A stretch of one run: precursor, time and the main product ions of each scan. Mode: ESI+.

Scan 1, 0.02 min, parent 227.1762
```text
(100.1114, 63)
(117.1378, 2)
(199.0378, 2)
(199.0741, 2)
(209.1639, 44)
(227.1745, 100)
```

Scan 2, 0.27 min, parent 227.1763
```text
(100.1115, 62)
(199.0740, 3)
(209.1642, 40)
(227.1747, 100)
```

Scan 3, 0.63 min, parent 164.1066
```text
(140.0618, 3)
(164.1065, 100)
```

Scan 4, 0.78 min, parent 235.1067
```text
(111.0532, 17)
(113.9631, 8)
(131.9737, 11)
(151.0384, 47)
(159.1162, 2)
(175.1114, 2)
(175.1479, 3)
(189.1264, 2)
(193.0853, 2)
(211.9313, 2)
(217.0853, 3)
(217.1200, 3)
(217.1575, 3)
(235.1065, 100)
```

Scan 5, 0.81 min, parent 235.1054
```text
(111.0532, 18)
(113.9633, 3)
(131.9741, 5)
(151.0385, 50)
(175.0748, 2)
(175.1115, 3)
(189.0901, 3)
(189.1267, 2)
(193.0850, 2)
(193.1217, 2)
(217.0856, 3)
(217.1219, 4)
(217.1587, 4)
(235.1059, 100)
```

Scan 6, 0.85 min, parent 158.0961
```text
(97.0071, 5)
(106.9915, 6)
(125.0020, 29)
(130.0076, 1)
(148.0183, 1)
(158.0958, 100)
```

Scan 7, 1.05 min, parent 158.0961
```text
(97.0071, 6)
(106.9915, 7)
(125.0021, 31)
(130.0066, 1)
(148.0181, 2)
(158.0959, 100)
```

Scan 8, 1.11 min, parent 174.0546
```text
(150.9423, 1)
(174.0547, 100)
```

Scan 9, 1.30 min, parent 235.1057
```text
(111.0532, 15)
(131.9736, 1)
(151.0386, 41)
(175.0745, 2)
(175.1113, 2)
(189.0909, 1)
(189.1268, 1)
(217.0137, 2)
(217.1204, 3)
(217.1572, 3)
(235.1064, 100)
```

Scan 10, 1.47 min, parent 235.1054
```text
(111.0531, 15)
(151.0385, 41)
(175.0735, 2)
(175.1106, 2)
(179.1055, 1)
(189.1261, 2)
(189.1622, 1)
(217.0132, 3)
(217.0844, 1)
(217.1198, 2)
(217.1583, 2)
(235.1059, 100)
```

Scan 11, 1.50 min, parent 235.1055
```text
(111.0531, 15)
(151.0385, 42)
(175.1121, 2)
(175.1482, 2)
(189.1271, 2)
(217.0135, 3)
(217.0866, 1)
(217.1225, 2)
(217.1564, 2)
(235.1063, 100)
```

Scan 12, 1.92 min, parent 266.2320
```text
(102.1274, 68)
(188.1057, 18)
(206.0801, 30)
(206.1170, 28)
(207.9483, 17)
(208.1315, 29)
(220.0640, 18)
(220.0960, 35)
(234.0748, 24)
(234.1116, 28)
(248.0550, 42)
(248.0910, 52)
(248.1252, 100)
(248.1644, 49)
```

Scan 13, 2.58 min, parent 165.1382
```text
(119.0851, 2)
(123.0801, 1)
(137.0593, 1)
(137.0957, 2)
(147.0800, 1)
(165.1379, 100)
```

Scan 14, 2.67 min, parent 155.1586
```text
(91.0537, 16)
(92.0600, 27)
(121.0976, 73)
(155.1585, 100)
```

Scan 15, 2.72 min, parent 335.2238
```text
(73.9994, 7)
(135.1219, 8)
(150.1267, 29)
(161.9605, 7)
(166.1605, 7)
(175.8232, 7)
(183.9291, 8)
(205.0516, 7)
(227.0318, 7)
(273.0739, 10)
(303.1401, 100)
(317.1129, 14)
(317.1541, 40)
(317.1874, 8)
```

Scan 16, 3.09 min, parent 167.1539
```text
(167.0595, 29)
(167.0718, 38)
(167.1537, 100)
```

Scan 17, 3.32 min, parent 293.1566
```text
(105.0331, 3)
(171.1204, 83)
(172.1238, 3)
(275.1466, 5)
(293.1569, 100)
```

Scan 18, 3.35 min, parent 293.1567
```text
(105.0331, 3)
(171.1203, 82)
(172.1239, 3)
(275.1464, 5)
(293.1568, 100)
```

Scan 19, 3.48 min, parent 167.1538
```text
(166.0521, 1)
(166.0640, 5)
(167.0600, 33)
(167.0722, 77)
(167.1149, 3)
(167.1289, 3)
(167.1535, 100)
```

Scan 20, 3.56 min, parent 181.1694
```text
(93.0694, 1)
(121.0644, 2)
(121.1006, 1)
(135.0801, 2)
(139.0752, 1)
(149.0595, 1)
(151.0724, 2)
(153.0545, 1)
(153.0909, 1)
(163.0749, 2)
(163.1112, 1)
(181.1693, 100)
```

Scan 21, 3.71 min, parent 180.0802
```text
(162.1273, 1)
(180.0803, 100)
```

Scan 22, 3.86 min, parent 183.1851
```text
(182.0599, 1)
(182.0959, 4)
(183.0428, 3)
(183.0684, 29)
(183.0905, 100)
(183.1851, 90)
```

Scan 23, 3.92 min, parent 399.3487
```text
(182.1898, 100)
```

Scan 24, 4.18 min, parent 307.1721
```text
(185.1360, 100)
(186.1393, 8)
(307.1725, 73)
```

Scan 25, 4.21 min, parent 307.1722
```text
(185.1360, 100)
(186.1393, 7)
(307.1728, 80)
```

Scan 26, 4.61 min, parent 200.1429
```text
(199.0506, 1)
(200.0607, 31)
(200.1064, 13)
(200.1427, 100)
(200.1989, 3)
```

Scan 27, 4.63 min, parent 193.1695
```text
(133.0644, 1)
(133.1008, 1)
(135.0804, 1)
(147.0800, 1)
(147.1163, 1)
(151.0751, 1)
(151.1115, 1)
(165.0906, 1)
(165.1267, 1)
(175.0750, 1)
(175.1114, 1)
(193.1692, 100)
```

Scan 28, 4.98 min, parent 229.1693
```text
(187.0744, 1)
(197.0801, 1)
(201.0539, 1)
(201.0901, 1)
(211.0729, 1)
(229.1693, 100)
```

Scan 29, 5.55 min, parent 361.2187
```text
(137.0594, 4)
(151.0744, 3)
(165.0549, 3)
(283.0944, 5)
(287.0899, 4)
(301.0756, 5)
(301.1031, 6)
(315.1586, 3)
(317.1712, 3)
(325.3283, 3)
(329.1002, 6)
(343.1161, 4)
(343.1466, 5)
(361.2208, 100)
```

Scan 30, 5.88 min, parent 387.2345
```text
(387.2344, 100)
```

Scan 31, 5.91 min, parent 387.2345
```text
(387.2344, 100)
```

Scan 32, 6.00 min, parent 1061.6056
```text
(475.2477, 5)
(493.2604, 15)
(494.2603, 3)
(533.2910, 18)
(534.2939, 3)
(551.3014, 34)
(552.3019, 7)
(591.3358, 14)
(609.3442, 15)
(610.3380, 4)
(1061.6030, 100)
```

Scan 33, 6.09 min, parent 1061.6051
```text
(475.2476, 7)
(493.2603, 17)
(494.2623, 4)
(533.2923, 17)
(534.2922, 4)
(551.3018, 37)
(552.3054, 12)
(591.3347, 12)
(592.3319, 4)
(609.3436, 22)
(610.3483, 7)
(1061.6035, 100)
```

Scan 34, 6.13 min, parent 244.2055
```text
(243.0908, 1)
(244.0305, 34)
(244.0714, 5)
(244.0930, 5)
(244.1095, 15)
(244.1329, 9)
(244.1715, 7)
(244.2054, 100)
```

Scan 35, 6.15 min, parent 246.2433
```text
(106.0857, 1)
(214.0833, 1)
(228.1078, 1)
(228.1405, 1)
(228.2320, 2)
(246.2432, 100)
```

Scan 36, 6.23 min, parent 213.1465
```text
(139.0748, 1)
(153.0906, 1)
(171.0801, 1)
(181.0854, 2)
(185.0594, 1)
(185.0953, 1)
(213.1454, 100)
```

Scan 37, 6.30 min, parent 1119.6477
```text
(493.2626, 15)
(533.2927, 13)
(551.3010, 38)
(552.3036, 7)
(591.3330, 21)
(592.3297, 6)
(609.3445, 30)
(610.3420, 5)
(649.3705, 8)
(667.3794, 6)
(1119.6451, 100)
```

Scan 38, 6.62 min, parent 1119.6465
```text
(475.2496, 7)
(493.2581, 20)
(533.2866, 23)
(551.3016, 63)
(552.3007, 13)
(591.3327, 25)
(609.3411, 72)
(610.3424, 15)
(649.3675, 10)
(667.3814, 45)
(668.3789, 7)
(725.4142, 7)
(803.4537, 5)
(1119.6454, 100)
```

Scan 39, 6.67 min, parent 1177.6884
```text
(88.8906, 6)
(493.2557, 8)
(533.2880, 13)
(551.3035, 26)
(552.3035, 14)
(591.3380, 20)
(609.3454, 43)
(610.3460, 24)
(649.3704, 14)
(667.3826, 18)
(668.3864, 5)
(825.8372, 8)
(998.5666, 6)
(1177.6881, 100)
```

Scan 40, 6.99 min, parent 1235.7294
```text
(78.9702, 8)
(95.1164, 7)
(321.3860, 7)
(551.2988, 22)
(591.3302, 19)
(609.3448, 48)
(610.3478, 21)
(649.3732, 18)
(667.3793, 27)
(707.4040, 12)
(725.4102, 12)
(726.4239, 12)
(1137.2184, 7)
(1235.7266, 100)
```

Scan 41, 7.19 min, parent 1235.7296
```text
(129.8361, 19)
(203.8451, 19)
(429.1416, 20)
(551.3003, 54)
(552.3030, 36)
(591.3301, 29)
(592.3350, 26)
(609.3391, 80)
(610.3395, 58)
(650.3702, 32)
(667.3795, 57)
(668.3856, 43)
(726.4258, 25)
(1235.7289, 100)
```

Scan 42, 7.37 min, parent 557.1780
```text
(137.0585, 3)
(279.0924, 100)
(301.0733, 3)
(351.1417, 23)
(377.1201, 31)
(525.1746, 7)
```

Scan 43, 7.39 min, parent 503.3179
```text
(503.3179, 100)
```

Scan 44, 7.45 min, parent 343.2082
```text
(240.2314, 11)
(343.2082, 100)
```

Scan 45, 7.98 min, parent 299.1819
```text
(225.1645, 1)
(239.0709, 1)
(239.1069, 1)
(239.1434, 1)
(243.1019, 1)
(253.1961, 1)
(267.0665, 1)
(267.1018, 1)
(271.0959, 1)
(271.1322, 1)
(281.1172, 2)
(281.1538, 1)
(287.9985, 2)
(299.1827, 100)
```

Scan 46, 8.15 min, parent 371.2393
```text
(109.1007, 2)
(371.2390, 100)
```

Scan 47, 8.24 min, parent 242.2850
```text
(57.0707, 1)
(71.0860, 2)
(85.1008, 2)
(187.1481, 1)
(197.1323, 1)
(242.2836, 100)
```

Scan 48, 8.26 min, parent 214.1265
```text
(57.0701, 3)
(71.0852, 8)
(102.0004, 82)
(214.1255, 100)
```

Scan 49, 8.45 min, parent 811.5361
```text
(93.0236, 1)
(811.5360, 100)
```

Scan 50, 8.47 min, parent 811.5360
```text
(811.5347, 100)
```

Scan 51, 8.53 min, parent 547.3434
```text
(547.3435, 100)
```

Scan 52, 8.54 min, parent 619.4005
```text
(619.4012, 100)
```

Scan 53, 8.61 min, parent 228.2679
```text
(227.0849, 3)
(227.9991, 18)
(228.0798, 11)
(228.0969, 17)
(228.1401, 3)
(228.1746, 3)
(228.2679, 100)
```

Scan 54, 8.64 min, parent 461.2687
```text
(376.1675, 19)
(377.1749, 100)
(378.1783, 29)
(461.2683, 73)
```

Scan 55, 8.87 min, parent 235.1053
```text
(111.0532, 22)
(151.0386, 54)
(152.0418, 3)
(235.1055, 100)
```

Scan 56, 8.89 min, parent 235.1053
```text
(111.0532, 17)
(151.0386, 45)
(235.1055, 100)
```

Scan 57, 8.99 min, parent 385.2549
```text
(95.0852, 1)
(109.1009, 1)
(259.0569, 1)
(367.2250, 1)
(368.2097, 1)
(385.2553, 100)
```

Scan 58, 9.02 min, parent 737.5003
```text
(737.4998, 100)
(737.6625, 3)
```

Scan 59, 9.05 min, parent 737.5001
```text
(737.5002, 100)
(737.6127, 4)
(737.6626, 3)
```

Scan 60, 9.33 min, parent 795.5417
```text
(795.5419, 100)
```

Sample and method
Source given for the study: environmental samples
Instrument: LTQ Orbitrap Elite
Run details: setting: coastal air; site: Imperial Beach; material: aerosol; method: LC-MS/MS positive mode, LTQ Orbitrap Elite; latitude and longitude as deposited: 32.58 N, 117.13 W
Dataset: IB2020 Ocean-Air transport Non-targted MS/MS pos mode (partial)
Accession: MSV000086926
